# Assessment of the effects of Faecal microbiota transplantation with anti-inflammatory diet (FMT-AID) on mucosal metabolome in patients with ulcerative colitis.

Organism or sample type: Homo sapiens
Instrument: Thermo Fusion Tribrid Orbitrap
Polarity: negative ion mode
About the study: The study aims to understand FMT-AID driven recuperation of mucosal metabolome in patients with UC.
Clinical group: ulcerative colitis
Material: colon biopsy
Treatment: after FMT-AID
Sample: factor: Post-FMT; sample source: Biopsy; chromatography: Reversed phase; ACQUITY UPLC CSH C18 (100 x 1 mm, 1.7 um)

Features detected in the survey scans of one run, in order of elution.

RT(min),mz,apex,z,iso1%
11.21,556.3190,1.9e5,-,-
11.21,596.2985,8.3e4,-,-
11.21,399.2762,2.5e4,-,-
11.24,485.0699,8.7e4,-,-
11.24,506.3262,7.3e4,-,-
11.24,652.2941,6.8e4,-,-
11.24,239.0599,5.6e4,-,-
11.24,558.3158,5.0e4,-,-
11.24,583.3377,4.2e4,-,-
11.24,448.2843,3.2e4,-,-
11.24,638.2787,2.9e4,-,-
11.24,702.3234,2.5e4,-,-
11.24,313.0791,2.3e4,-,-
11.24,100.9351,2.2e4,-,-
11.24,403.2499,1.5e4,-,-
11.24,615.4970,1.3e4,-,-
11.27,578.2207,2.5e5,1,31
11.27,614.2705,4.8e4,-,-
11.27,536.2542,3.8e4,-,-
11.27,119.5735,2.4e4,-,-
11.27,300.1246,2.1e4,-,-
11.27,297.1617,1.6e4,-,-
11.30,361.2161,1.9e5,1,23
11.30,333.2209,3.5e4,-,-
11.30,506.2906,2.5e4,-,-
11.30,263.1657,2.3e4,-,-
11.30,668.4790,2.1e4,-,-
11.30,437.3285,1.8e4,-,-
11.30,183.0117,1.3e4,-,-
11.33,399.2527,1.1e5,1,23
11.33,616.3638,1.1e5,-,-
11.33,367.2416,3.4e4,-,-
11.33,309.1537,3.2e4,-,-
11.33,325.1962,2.9e4,-,-
11.33,337.1850,2.9e4,-,-
11.33,353.2163,2.8e4,-,-
11.33,467.2408,2.1e4,-,-
11.33,347.2599,1.9e4,-,-
11.33,531.2744,1.9e4,-,-
11.33,590.4937,1.5e4,-,-
